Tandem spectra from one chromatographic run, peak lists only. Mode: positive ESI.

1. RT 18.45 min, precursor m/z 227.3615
m/z int
108.9484 3
131.8341 4
151.0086 5
165.0281 7
182.9953 100
184.0317 7
186.9693 6
191.8656 5
202.9289 10
207.0150 11
208.1498 5
208.9058 5
209.1278 10
212.8179 6

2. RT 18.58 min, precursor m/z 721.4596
m/z int
599.4377 67
620.8228 53
621.4456 51
643.1707 69
644.6057 91
670.5475 62
674.5223 100
676.5859 55
676.9358 76
685.4466 52
688.2309 56
689.1498 63
694.6974 54
698.3582 60
701.4604 70
705.1501 55
712.1515 66
719.3114 99

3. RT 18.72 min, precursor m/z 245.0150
m/z int
120.0899 11
153.0215 4
170.9757 5
171.9648 3
172.9779 100
186.2006 4
201.8643 3
203.8751 5
217.1082 12
219.8416 5

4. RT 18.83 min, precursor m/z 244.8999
m/z int
120.0687 14
170.9879 5
171.9283 3
172.9891 100
188.0771 3
195.9278 5
200.9361 4
201.9118 6
214.9576 5
217.0156 11
217.1823 4
219.9355 8
220.8269 7
221.8211 5
242.8380 4

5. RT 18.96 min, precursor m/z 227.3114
m/z int
151.0672 8
178.8972 3
182.9947 100
186.8797 6
187.1212 3
187.9993 4
201.8462 14
208.8849 9
209.8381 3
225.7569 8

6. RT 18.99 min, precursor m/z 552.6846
m/z int
359.9192 14
361.8925 100
362.9187 15
489.6925 11
490.5930 14
491.5034 20
491.8146 10
492.3042 9
492.7367 10
493.1678 17
493.7973 14
494.1809 15
495.2146 12
523.0817 14
523.4125 10
523.7473 9
533.1708 9
550.7141 9

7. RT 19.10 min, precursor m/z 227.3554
m/z int
142.0844 4
149.0529 3
151.0455 13
165.0328 5
167.0221 3
183.0380 100
184.8343 4
186.8821 44
202.9367 5
209.0080 25

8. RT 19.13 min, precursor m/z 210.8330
m/z int
122.9314 62
123.1398 17
130.9258 7
131.9911 19
135.0635 56
137.0083 64
147.1453 8
151.1464 13
158.9908 36
163.0237 11
166.9541 4
177.0414 57
187.0837 40
188.8096 21
191.0101 100
192.1186 47
198.7991 51

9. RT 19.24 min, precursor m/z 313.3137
m/z int
109.1110 89
111.0744 38
120.9926 48
124.8321 29
135.1356 61
137.1237 100
139.0047 47
163.1279 31
173.0844 33
228.8357 29
238.1468 42
239.1199 55
253.1781 36
257.0605 59
258.2809 32
293.2511 70
294.3616 33
295.1988 41

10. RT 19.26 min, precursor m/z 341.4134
m/z int
109.0925 20
123.1289 48
159.1127 22
163.2093 29
168.9601 23
212.8349 20
285.2829 100
286.8033 19
295.8241 19
301.9706 28
305.0529 19
317.7092 18
320.1910 19
321.3524 19
322.2995 52
323.1781 16
325.9780 18
339.7027 21

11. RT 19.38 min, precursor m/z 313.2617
m/z int
109.0879 78
115.0844 43
123.1279 100
125.1124 36
137.0592 66
139.0142 50
151.0826 33
218.1161 29
219.9594 34
233.1157 43
239.8969 46
257.1315 90
258.1440 29
284.9635 52
292.9284 44
293.9882 61
301.7093 38
311.2442 49

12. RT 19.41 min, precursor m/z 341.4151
m/z int
109.0196 39
121.0445 64
123.0886 81
243.0305 64
270.7427 41
285.2826 96
294.2406 40
295.1165 42
299.9118 37
307.7421 61
314.8065 81
318.7733 40
320.8968 42
322.2983 100
326.9448 42
327.9131 64
332.7697 73
339.8970 39

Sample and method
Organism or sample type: Fungi
Acquired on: amaZon X
Preparation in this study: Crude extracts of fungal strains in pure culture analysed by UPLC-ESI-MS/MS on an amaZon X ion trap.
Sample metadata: setting: root endosphere isolate; material: crude extract of pure fungal culture; method: UPLC-ESI-MS/MS, amaZon X
Title: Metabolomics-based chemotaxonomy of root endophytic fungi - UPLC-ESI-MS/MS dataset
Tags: Endophytes, Fungi
Accession: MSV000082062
